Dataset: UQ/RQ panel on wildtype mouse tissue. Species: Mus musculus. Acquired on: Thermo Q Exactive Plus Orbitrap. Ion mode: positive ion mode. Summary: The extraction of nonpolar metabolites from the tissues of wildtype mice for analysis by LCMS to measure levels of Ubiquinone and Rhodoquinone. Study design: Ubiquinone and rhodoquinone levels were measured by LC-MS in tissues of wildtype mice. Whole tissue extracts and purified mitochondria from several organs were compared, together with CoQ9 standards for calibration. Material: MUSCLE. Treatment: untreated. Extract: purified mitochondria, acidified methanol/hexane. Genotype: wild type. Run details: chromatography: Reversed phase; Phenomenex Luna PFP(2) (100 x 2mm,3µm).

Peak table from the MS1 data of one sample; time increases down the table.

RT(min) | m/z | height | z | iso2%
5.40 | 753.664 | 1.4e4 | - | -
5.40 | 674.507 | 1.4e4 | 1 | -
5.40 | 716.662 | 1.4e4 | - | -
5.41 | 878.743 | 5.3e4 | - | -
5.41 | 857.675 | 4.8e4 | 1 | -
5.41 | 667.703 | 2.7e4 | - | -
5.41 | 830.731 | 2.3e4 | - | -
5.41 | 960.786 | 1.5e4 | - | -
5.41 | 648.627 | 1.4e4 | - | -
5.42 | 883.680 | 6.7e4 | 1 | -
5.42 | 852.732 | 5.5e4 | - | -
5.42 | 826.724 | 4.5e4 | 1 | -
5.42 | 831.664 | 2.8e4 | - | -
5.42 | 832.660 | 2.5e4 | - | -
5.42 | 611.619 | 2.2e4 | - | -
5.42 | 861.623 | 1.7e4 | - | -
5.42 | 705.514 | 1.5e4 | - | -
5.42 | 742.633 | 1.5e4 | - | -
5.43 | 676.667 | 3.1e4 | - | -
5.43 | 658.634 | 2.8e4 | - | -
5.43 | 943.802 | 2.2e4 | - | -
5.43 | 797.707 | 1.6e4 | - | -
5.44 | 968.780 | 6.5e4 | 1 | 74
5.44 | 666.697 | 5.3e4 | - | -
5.44 | 697.563 | 4.6e4 | 1 | -
5.44 | 935.699 | 3.8e4 | 1 | -
5.44 | 815.678 | 3.1e4 | - | -
5.44 | 820.745 | 1.9e4 | - | -
5.44 | 669.621 | 1.8e4 | 1 | -
5.44 | 995.799 | 1.7e4 | - | -
5.44 | 687.410 | 1.7e4 | 1 | -
5.45 | 909.692 | 7.0e4 | 1 | -
5.45 | 610.616 | 4.7e4 | - | -
5.45 | 917.794 | 4.1e4 | - | -
5.45 | 828.710 | 3.6e4 | - | -
5.45 | 975.749 | 3.4e4 | 1 | -
5.45 | 989.702 | 2.5e4 | - | -
5.45 | 998.794 | 2.3e4 | - | -
5.45 | 704.519 | 2.3e4 | - | -
5.45 | 996.790 | 2.1e4 | - | -
5.45 | 806.746 | 1.9e4 | - | -
5.45 | 999.777 | 1.7e4 | - | -
5.45 | 991.714 | 1.5e4 | - | -
5.45 | 725.677 | 1.4e4 | - | -
5.45 | 677.660 | 1.4e4 | - | -
5.45 | 849.785 | 1.4e4 | - | -
5.45 | 990.720 | 1.4e4 | - | -
5.46 | 694.675 | 5.5e4 | 1 | -
5.46 | 829.728 | 3.7e4 | - | -
5.46 | 931.752 | 3.5e4 | - | -
5.46 | 838.756 | 3.1e4 | - | -
5.46 | 854.736 | 3.0e4 | - | -
5.46 | 811.714 | 2.4e4 | - | -
5.46 | 783.700 | 1.8e4 | - | -
5.46 | 822.757 | 1.8e4 | - | -
5.46 | 985.279 | 1.6e4 | - | -
5.46 | 766.705 | 1.6e4 | - | -
5.46 | 785.696 | 1.4e4 | - | -
5.46 | 802.701 | 1.4e4 | - | -
5.47 | 614.627 | 7.2e4 | - | -
5.47 | 600.470 | 5.3e4 | - | -
5.47 | 993.691 | 3.5e4 | - | -
5.47 | 908.806 | 3.2e4 | - | -
5.47 | 882.787 | 3.1e4 | - | -
5.47 | 642.512 | 3.0e4 | - | -
5.47 | 601.455 | 2.7e4 | 1 | -
5.47 | 753.503 | 2.0e4 | - | -
5.47 | 746.560 | 2.0e4 | - | -
5.47 | 903.760 | 1.5e4 | - | -
5.47 | 745.659 | 1.4e4 | - | -
5.48 | 978.712 | 5.0e4 | 1 | -
5.48 | 672.627 | 3.4e4 | 1 | 28
5.48 | 764.720 | 1.9e4 | 1 | -
5.48 | 741.675 | 1.4e4 | - | -
5.49 | 883.695 | 5.9e4 | 1 | -
5.49 | 810.715 | 2.0e4 | - | -
5.49 | 722.704 | 1.4e4 | - | -
5.50 | 878.758 | 4.4e4 | - | -
5.50 | 904.774 | 3.8e4 | 1 | -
5.50 | 792.760 | 1.9e4 | - | -
5.50 | 938.758 | 1.8e4 | - | -
5.50 | 677.487 | 1.5e4 | - | -
5.51 | 852.744 | 2.6e4 | - | -
5.51 | 930.794 | 2.6e4 | - | -
5.51 | 859.679 | 2.1e4 | - | -
5.51 | 959.757 | 1.6e4 | - | -
5.52 | 934.843 | 1.7e4 | - | -
5.52 | 800.714 | 1.6e4 | - | -
5.52 | 697.666 | 1.5e4 | - | -
5.52 | 794.742 | 1.5e4 | - | -
5.53 | 840.716 | 6.6e4 | - | -
5.53 | 927.759 | 4.7e4 | - | -
5.53 | 845.683 | 4.5e4 | - | -
5.53 | 723.497 | 2.5e4 | - | -
5.53 | 932.766 | 2.5e4 | - | -
5.53 | 683.635 | 2.5e4 | 1 | -
5.53 | 837.591 | 2.2e4 | - | -
5.53 | 979.742 | 2.1e4 | - | -
5.53 | 827.712 | 2.1e4 | - | -
5.53 | 720.709 | 1.7e4 | - | -
5.53 | 617.485 | 1.4e4 | - | -
5.54 | 616.466 | 3.4e4 | - | -
5.54 | 679.677 | 3.1e4 | - | -
5.54 | 677.475 | 1.8e4 | - | -
5.54 | 676.658 | 1.6e4 | - | -
5.54 | 969.694 | 1.4e4 | - | -
5.55 | 726.459 | 3.4e4 | 1 | -
5.55 | 881.756 | 2.7e4 | - | -
5.55 | 661.498 | 2.0e4 | - | -
5.55 | 629.502 | 1.9e4 | - | -
5.55 | 852.768 | 1.8e4 | - | -
5.55 | 735.541 | 1.6e4 | - | -
5.56 | 722.510 | 6.1e4 | - | -
5.56 | 948.790 | 4.0e4 | - | -
5.56 | 655.495 | 3.8e4 | - | -
5.56 | 953.746 | 3.5e4 | - | -
5.56 | 793.603 | 3.4e4 | - | -
5.56 | 656.508 | 3.3e4 | - | -
5.56 | 817.468 | 2.7e4 | - | -
5.56 | 810.555 | 2.5e4 | - | -
5.56 | 857.697 | 2.5e4 | - | -
5.56 | 791.554 | 1.7e4 | - | -
5.56 | 675.495 | 1.5e4 | - | -
5.57 | 951.724 | 6.7e4 | 1 | -
5.57 | 837.622 | 5.5e4 | - | -
5.57 | 927.749 | 5.3e4 | - | -
5.57 | 941.673 | 4.2e4 | - | -
5.57 | 710.512 | 3.6e4 | - | -
5.57 | 876.797 | 2.8e4 | - | -
5.57 | 748.716 | 2.5e4 | - | -
5.57 | 612.506 | 2.0e4 | - | -
5.57 | 851.752 | 1.5e4 | - | -
5.57 | 659.510 | 1.5e4 | - | -
5.57 | 706.509 | 1.5e4 | - | -
5.57 | 713.561 | 1.4e4 | - | -
5.58 | 821.664 | 6.6e4 | 1 | -
5.58 | 790.697 | 5.6e4 | 1 | -
5.58 | 791.690 | 3.5e4 | - | -
5.58 | 645.501 | 2.5e4 | - | -
5.58 | 850.786 | 2.2e4 | - | -
5.58 | 792.753 | 1.9e4 | - | -
5.58 | 717.430 | 1.7e4 | - | -
5.58 | 955.780 | 1.6e4 | - | -
5.58 | 856.730 | 1.5e4 | - | -
5.59 | 864.633 | 3.2e4 | 1 | -
5.59 | 785.591 | 2.7e4 | 1 | -
5.59 | 628.604 | 2.3e4 | - | -
5.60 | 769.621 | 3.8e4 | 1 | -
5.60 | 838.625 | 2.6e4 | 1 | -
5.60 | 755.693 | 2.0e4 | - | -
5.60 | 766.700 | 1.8e4 | - | -
5.60 | 706.700 | 1.4e4 | - | -
5.61 | 764.682 | 5.2e4 | 1 | 33
5.61 | 957.680 | 2.1e4 | - | -
5.61 | 818.750 | 1.6e4 | - | -
5.61 | 711.583 | 1.6e4 | - | -
5.61 | 996.806 | 1.5e4 | 1 | -
5.62 | 863.633 | 6.1e4 | - | -
5.62 | 887.712 | 3.3e4 | - | -
5.62 | 799.732 | 3.1e4 | - | -
5.62 | 679.487 | 3.0e4 | - | -
5.62 | 884.661 | 2.2e4 | - | -
5.62 | 853.764 | 2.1e4 | - | -
5.62 | 778.739 | 1.5e4 | - | -
5.62 | 759.583 | 1.4e4 | - | -
5.62 | 691.677 | 1.4e4 | - | -
5.63 | 866.793 | 6.0e4 | - | -
5.63 | 970.788 | 5.0e4 | 1 | -
5.63 | 688.525 | 3.7e4 | - | -
5.63 | 738.675 | 2.0e4 | 1 | -
5.63 | 991.721 | 1.6e4 | - | -
5.63 | 824.747 | 1.5e4 | - | -
5.64 | 851.758 | 2.1e4 | - | -
5.64 | 690.670 | 1.9e4 | - | -
5.64 | 933.678 | 1.5e4 | - | -
5.65 | 762.560 | 2.6e4 | - | -
5.65 | 834.717 | 2.2e4 | - | -
5.65 | 942.825 | 2.1e4 | - | -
5.65 | 840.758 | 2.1e4 | - | -
5.65 | 839.644 | 1.8e4 | - | -
5.65 | 787.628 | 1.7e4 | - | -
5.65 | 824.735 | 1.6e4 | - | -
5.65 | 699.607 | 1.4e4 | - | -
5.66 | 760.577 | 2.3e4 | - | -
5.66 | 850.771 | 2.2e4 | - | -
5.66 | 738.550 | 1.9e4 | - | -
5.66 | 763.553 | 1.9e4 | - | -
5.66 | 860.732 | 1.8e4 | - | -
5.67 | 948.812 | 7.3e4 | - | -
5.67 | 615.585 | 7.0e4 | - | -
5.67 | 686.440 | 6.2e4 | - | -
5.67 | 889.639 | 5.4e4 | - | -
5.67 | 909.686 | 5.2e4 | - | -
5.67 | 913.724 | 5.2e4 | - | -
5.67 | 791.558 | 1.7e4 | - | -
5.67 | 776.739 | 1.7e4 | - | -
5.67 | 794.607 | 1.7e4 | - | -
5.67 | 797.724 | 1.5e4 | - | -
5.67 | 879.776 | 1.4e4 | - | -
5.68 | 939.748 | 3.3e4 | 1 | -
5.68 | 974.836 | 3.0e4 | - | -
5.68 | 854.743 | 2.5e4 | - | -
5.68 | 932.792 | 2.2e4 | - | -
5.68 | 878.816 | 1.6e4 | - | -
5.69 | 914.782 | 5.4e4 | - | -
5.69 | 686.640 | 4.3e4 | 1 | 15
5.69 | 917.805 | 4.1e4 | - | -
5.69 | 889.784 | 3.0e4 | - | -
5.69 | 943.813 | 1.9e4 | - | -
5.69 | 980.848 | 1.4e4 | - | -
5.70 | 867.703 | 7.5e4 | - | -
5.70 | 918.829 | 6.2e4 | - | -
5.70 | 884.677 | 2.3e4 | - | -
5.70 | 689.520 | 1.7e4 | - | -
5.70 | 863.772 | 1.6e4 | - | -
5.71 | 845.728 | 6.1e4 | 1 | -
5.71 | 972.806 | 2.6e4 | - | -
5.71 | 855.754 | 2.5e4 | - | -
5.71 | 829.723 | 1.4e4 | - | -
5.72 | 863.617 | 2.2e4 | - | -
5.72 | 750.725 | 2.0e4 | - | -
5.72 | 880.786 | 1.8e4 | - | -
5.72 | 633.636 | 1.6e4 | - | -
5.72 | 700.556 | 1.5e4 | - | -
5.72 | 977.753 | 1.4e4 | - | -
5.73 | 615.575 | 6.5e4 | - | -
5.73 | 817.715 | 1.9e4 | - | -
5.75 | 692.695 | 7.4e4 | 1 | 25
5.75 | 697.650 | 5.5e4 | 1 | -
5.75 | 675.665 | 3.8e4 | 1 | 27
5.75 | 720.728 | 3.3e4 | 1 | -
5.75 | 673.648 | 2.0e4 | 1 | -
5.76 | 857.753 | 3.2e4 | - | -
5.76 | 762.730 | 1.8e4 | - | -
5.77 | 615.585 | 5.4e4 | - | -
5.77 | 844.728 | 2.5e4 | - | -
5.77 | 933.708 | 2.2e4 | - | -
5.77 | 699.551 | 2.0e4 | - | -
5.77 | 907.673 | 1.9e4 | - | -
5.77 | 848.796 | 1.7e4 | - | -
5.77 | 956.809 | 1.6e4 | - | -
5.77 | 804.741 | 1.4e4 | - | -
5.77 | 674.514 | 1.4e4 | - | -
5.78 | 723.510 | 3.1e4 | - | -
5.78 | 804.724 | 1.7e4 | - | -
5.78 | 877.674 | 1.5e4 | - | -
5.78 | 813.747 | 1.4e4 | - | -
5.78 | 832.631 | 1.4e4 | - | -
5.79 | 856.742 | 5.2e4 | - | -
5.79 | 889.659 | 3.8e4 | - | -
5.79 | 882.762 | 3.3e4 | - | -
5.79 | 861.698 | 2.3e4 | - | -
5.80 | 937.721 | 3.5e4 | 1 | -
5.80 | 919.828 | 2.4e4 | - | -
5.80 | 922.285 | 2.3e4 | - | -
5.80 | 973.801 | 2.1e4 | - | -
5.80 | 957.655 | 2.0e4 | - | -
5.80 | 744.581 | 1.9e4 | - | -
5.80 | 863.637 | 1.5e4 | - | -
5.81 | 916.688 | 6.6e4 | - | -
5.81 | 843.710 | 4.0e4 | - | -
5.81 | 830.737 | 3.1e4 | 1 | -
5.81 | 972.783 | 3.1e4 | - | -
5.81 | 838.770 | 2.6e4 | 1 | -
5.81 | 853.747 | 2.4e4 | - | -
5.81 | 930.804 | 2.2e4 | - | -
5.81 | 977.748 | 1.6e4 | - | -
5.81 | 835.580 | 1.5e4 | - | -
5.81 | 689.530 | 1.5e4 | - | -
5.82 | 792.598 | 3.9e4 | - | -
5.82 | 732.558 | 2.2e4 | - | -
5.82 | 619.428 | 1.7e4 | - | -
5.82 | 820.773 | 1.7e4 | - | -
5.82 | 956.789 | 1.5e4 | - | -
5.83 | 974.815 | 3.0e4 | - | -
5.83 | 976.806 | 2.9e4 | - | -
5.83 | 907.705 | 2.7e4 | - | -
5.83 | 827.728 | 1.8e4 | - | -
5.83 | 893.815 | 1.8e4 | - | -
5.83 | 924.284 | 1.6e4 | - | -
5.84 | 903.765 | 3.1e4 | - | -
5.84 | 975.787 | 2.4e4 | - | -
5.84 | 810.549 | 2.4e4 | - | -
5.84 | 665.579 | 1.6e4 | - | -
5.84 | 790.755 | 1.5e4 | - | -
5.85 | 610.630 | 4.8e4 | - | -
5.85 | 983.676 | 3.3e4 | 1 | -
5.85 | 904.812 | 2.5e4 | - | -
5.85 | 880.770 | 2.5e4 | 1 | -
5.85 | 601.516 | 2.0e4 | - | -
5.85 | 748.727 | 1.6e4 | - | -
5.85 | 842.700 | 1.4e4 | - | -
5.85 | 640.587 | 1.4e4 | - | -
5.86 | 885.706 | 4.2e4 | 1 | -
5.86 | 909.702 | 2.9e4 | - | -
5.86 | 621.631 | 2.4e4 | 1 | -
5.86 | 788.271 | 1.7e4 | - | -
5.86 | 932.829 | 1.6e4 | - | -
5.86 | 789.275 | 1.6e4 | - | -
5.86 | 973.786 | 1.6e4 | - | -
5.87 | 944.686 | 4.8e4 | 1 | -
5.87 | 970.704 | 2.9e4 | - | -
5.87 | 886.722 | 2.6e4 | - | -
5.87 | 856.755 | 2.3e4 | - | -
5.87 | 731.497 | 1.9e4 | - | -
5.87 | 934.827 | 1.8e4 | - | -
5.87 | 643.614 | 1.7e4 | - | -
5.88 | 613.614 | 3.7e4 | - | -
5.88 | 913.723 | 3.4e4 | - | -
5.88 | 669.424 | 3.1e4 | - | -
5.88 | 848.800 | 2.0e4 | - | -
5.88 | 971.723 | 1.7e4 | - | -
5.89 | 878.285 | 6.0e4 | 1 | 68
5.89 | 908.810 | 2.2e4 | - | -
5.89 | 751.526 | 2.1e4 | - | -
5.89 | 605.415 | 1.8e4 | - | -
5.89 | 721.500 | 1.6e4 | - | -
5.90 | 929.731 | 4.4e4 | - | -
5.90 | 817.454 | 3.4e4 | - | -
5.90 | 939.735 | 3.0e4 | - | -
5.90 | 940.757 | 1.9e4 | - | -
5.90 | 884.694 | 1.8e4 | - | -
5.90 | 794.600 | 1.4e4 | - | -
5.91 | 916.822 | 2.7e4 | - | -
5.91 | 738.543 | 2.0e4 | - | -
5.92 | 881.639 | 1.5e4 | - | -
5.93 | 879.768 | 3.1e4 | - | -
5.93 | 874.787 | 2.8e4 | - | -
5.93 | 713.442 | 2.4e4 | - | -
5.93 | 914.742 | 2.3e4 | - | -
5.93 | 848.788 | 2.1e4 | - | -
5.93 | 910.699 | 2.0e4 | - | -
5.93 | 687.412 | 1.9e4 | - | -
5.93 | 629.494 | 1.7e4 | - | -
5.93 | 859.686 | 1.6e4 | - | -
5.93 | 908.638 | 1.6e4 | - | -
5.93 | 962.701 | 1.5e4 | - | -
5.94 | 900.800 | 4.0e4 | - | -
5.94 | 879.756 | 2.9e4 | - | -
5.94 | 642.509 | 2.8e4 | - | -
5.94 | 700.660 | 2.0e4 | 1 | -
5.94 | 852.721 | 1.6e4 | - | -
5.94 | 882.650 | 1.4e4 | - | -
5.95 | 959.676 | 5.1e4 | 1 | 52
5.95 | 883.665 | 2.3e4 | - | -
5.95 | 772.622 | 1.9e4 | - | -
5.95 | 707.474 | 1.4e4 | - | -
5.95 | 665.665 | 1.4e4 | - | -
5.97 | 797.663 | 7.2e4 | 1 | 23
5.97 | 909.673 | 3.1e4 | - | -
5.97 | 685.203 | 1.4e4 | - | -
5.98 | 813.630 | 7.4e4 | 1 | -
5.98 | 933.667 | 5.1e4 | 1 | 65
5.98 | 907.654 | 3.7e4 | - | -
5.98 | 766.692 | 3.0e4 | - | -
5.98 | 723.418 | 2.5e4 | 1 | -
5.98 | 796.526 | 2.4e4 | - | -
5.98 | 656.524 | 1.7e4 | - | -
5.98 | 693.469 | 1.6e4 | - | -
5.98 | 626.396 | 1.5e4 | - | -
5.99 | 934.659 | 3.2e4 | - | -
5.99 | 794.733 | 2.7e4 | - | -
5.99 | 890.800 | 2.6e4 | - | -
5.99 | 649.436 | 1.8e4 | 1 | -
6.00 | 779.152 | 5.0e4 | 1 | 58
6.00 | 853.744 | 3.1e4 | - | -
6.01 | 914.762 | 2.0e4 | - | -
6.01 | 841.672 | 1.4e4 | - | -
6.02 | 909.686 | 2.9e4 | - | -
6.02 | 723.513 | 2.0e4 | - | -
6.02 | 643.515 | 1.5e4 | - | -
6.02 | 619.433 | 1.5e4 | - | -
6.03 | 787.622 | 2.4e4 | - | -
6.03 | 788.621 | 2.3e4 | - | -
6.03 | 825.716 | 1.4e4 | - | -
6.04 | 915.728 | 2.1e4 | - | -
6.04 | 940.775 | 1.9e4 | - | -
6.04 | 887.711 | 1.8e4 | - | -
6.04 | 804.611 | 1.7e4 | - | -
6.04 | 834.813 | 1.4e4 | - | -
6.04 | 837.747 | 1.4e4 | - | -
6.05 | 908.799 | 2.0e4 | - | -
6.05 | 940.760 | 1.5e4 | - | -
6.06 | 913.717 | 3.2e4 | - | -
6.06 | 935.691 | 2.3e4 | - | -
6.06 | 659.516 | 1.6e4 | - | -
6.06 | 882.784 | 1.4e4 | - | -
6.06 | 827.751 | 1.4e4 | - | -
6.07 | 954.764 | 5.7e4 | - | -
6.07 | 750.530 | 2.4e4 | - | -
6.07 | 820.758 | 1.5e4 | - | -
6.08 | 722.395 | 5.2e4 | 1 | -
6.08 | 792.594 | 3.3e4 | - | -
6.08 | 939.729 | 2.2e4 | - | -
6.08 | 912.714 | 2.0e4 | - | -
6.08 | 986.693 | 1.8e4 | - | -
6.08 | 835.569 | 1.7e4 | - | -
6.09 | 916.804 | 1.6e4 | - | -
6.09 | 601.472 | 1.4e4 | - | -
6.10 | 771.638 | 5.5e4 | 1 | -
